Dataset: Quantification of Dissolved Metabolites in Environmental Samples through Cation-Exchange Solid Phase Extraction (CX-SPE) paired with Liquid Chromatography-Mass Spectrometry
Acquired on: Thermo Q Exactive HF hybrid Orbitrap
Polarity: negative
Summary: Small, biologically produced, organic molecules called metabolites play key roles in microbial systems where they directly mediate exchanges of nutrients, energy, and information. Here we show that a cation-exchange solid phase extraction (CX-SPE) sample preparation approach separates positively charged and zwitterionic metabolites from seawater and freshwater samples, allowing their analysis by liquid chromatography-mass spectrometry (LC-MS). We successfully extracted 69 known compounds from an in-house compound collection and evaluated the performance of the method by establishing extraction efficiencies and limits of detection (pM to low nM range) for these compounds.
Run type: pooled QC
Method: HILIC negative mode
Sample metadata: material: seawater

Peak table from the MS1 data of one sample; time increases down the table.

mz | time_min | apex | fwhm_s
152.986 | 7.69 | 1.4e5 | 11
144.975 | 7.70 | 6.1e4 | 41
167.053 | 7.73 | 1.5e5 | 5
123.970 | 7.73 | 1.2e5 | 14
92.032 | 7.73 | 3.8e4 | 9
94.004 | 7.73 | 3.7e4 | 9
76.987 | 7.73 | 3.3e4 | 8
174.067 | 7.75 | 4.2e4 | 9
204.088 | 7.75 | 3.3e4 | 8
93.972 | 7.78 | 4.5e4 | 47
63.991 | 7.78 | 3.4e4 | 12
203.083 | 7.80 | 1.3e5 | 10
61.017 | 7.80 | 1.2e5 | 18
184.002 | 7.80 | 5.3e4 | 16
212.017 | 7.80 | 5.0e4 | 9
117.091 | 7.80 | 4.7e4 | 23
61.027 | 7.80 | 4.6e4 | 8
116.071 | 7.80 | 3.8e4 | 24
126.934 | 7.80 | 3.5e4 | 22
146.045 | 7.81 | 1.4e5 | 44
194.973 | 7.83 | 5.2e4 | 12
194.013 | 7.83 | 4.4e4 | 9
158.046 | 7.83 | 3.3e4 | 8
76.987 | 7.84 | 4.8e4 | 5
311.115 | 7.84 | 3.7e4 | 9
61.027 | 7.86 | 5.5e4 | 31
228.089 | 7.86 | 4.6e4 | 16
100.003 | 7.86 | 4.2e4 | 44
109.051 | 7.86 | 3.9e4 | 14
79.956 | 7.88 | 2.7e5 | 15
122.035 | 7.88 | 1.8e5 | 6
108.019 | 7.88 | 1.4e5 | 7
149.046 | 7.88 | 1.1e5 | 7
160.062 | 7.88 | 6.2e4 | 9
69.008 | 7.88 | 4.6e4 | 9
82.960 | 7.88 | 3.9e4 | 23
96.984 | 7.91 | 1.9e5 | 172
119.946 | 7.91 | 3.3e4 | 17
203.489 | 7.92 | 5.1e4 | 9
118.050 | 7.92 | 4.7e4 | 73
167.053 | 7.94 | 1.6e5 | 13
109.991 | 7.96 | 5.7e4 | 26
138.030 | 7.96 | 4.9e4 | 33
273.077 | 7.96 | 3.3e4 | 50
137.986 | 7.99 | 2.1e5 | 10
212.017 | 7.99 | 5.3e4 | 35
166.610 | 7.99 | 3.7e4 | 9
250.037 | 8.00 | 2.4e5 | 228
200.986 | 8.00 | 7.2e4 | 24
313.932 | 8.00 | 5.2e4 | 62
94.997 | 8.00 | 4.1e4 | 15
395.091 | 8.00 | 3.6e4 | 36
150.001 | 8.00 | 3.4e4 | 55
61.116 | 8.02 | 1.8e5 | 7
267.074 | 8.02 | 1.0e5 | 16
125.899 | 8.02 | 7.3e4 | 41
328.156 | 8.02 | 3.6e4 | 28
122.035 | 8.03 | 1.5e5 | 11
69.008 | 8.03 | 4.6e4 | 7
104.024 | 8.03 | 4.2e4 | 11
243.100 | 8.03 | 3.6e4 | 17
167.053 | 8.05 | 1.5e5 | 7
156.944 | 8.05 | 7.2e4 | 53
285.271 | 8.07 | 4.1e4 | 19
113.023 | 8.07 | 3.7e4 | 59
84.044 | 8.07 | 3.7e4 | 19
61.001 | 8.08 | 2.4e5 | 7
233.924 | 8.10 | 5.2e4 | 40
99.925 | 8.10 | 4.5e4 | 7
102.019 | 8.10 | 4.0e4 | 15
366.036 | 8.10 | 3.9e4 | 78
150.030 | 8.10 | 3.6e4 | 30
240.089 | 8.10 | 3.3e4 | 13
227.142 | 8.11 | 5.0e4 | 27
79.956 | 8.13 | 2.4e5 | 9
167.053 | 8.13 | 1.5e5 | 8
136.936 | 8.13 | 3.4e4 | 38
61.010 | 8.14 | 4.1e4 | 14
184.109 | 8.16 | 1.0e5 | 131
123.901 | 8.22 | 1.8e5 | 69
202.991 | 8.22 | 6.4e4 | 18
234.922 | 8.22 | 4.0e4 | 36
310.903 | 8.22 | 3.9e4 | 37
348.870 | 8.22 | 3.9e4 | 31
195.906 | 8.24 | 9.3e4 | 52
125.899 | 8.24 | 8.5e4 | 18
134.972 | 8.24 | 4.6e4 | 114
170.101 | 8.24 | 3.3e4 | 8
93.045 | 8.25 | 2.6e5 | 12
188.093 | 8.25 | 3.3e4 | 21
140.071 | 8.27 | 1.7e5 | 102
138.030 | 8.27 | 4.0e4 | 5
82.960 | 8.27 | 3.8e4 | 16
76.987 | 8.27 | 3.5e4 | 7
115.050 | 8.27 | 3.4e4 | 16
92.032 | 8.27 | 3.4e4 | 7
61.017 | 8.28 | 1.1e5 | 7
310.131 | 8.28 | 5.2e4 | 40
133.014 | 8.28 | 4.2e4 | 14
120.019 | 8.28 | 4.1e4 | 8
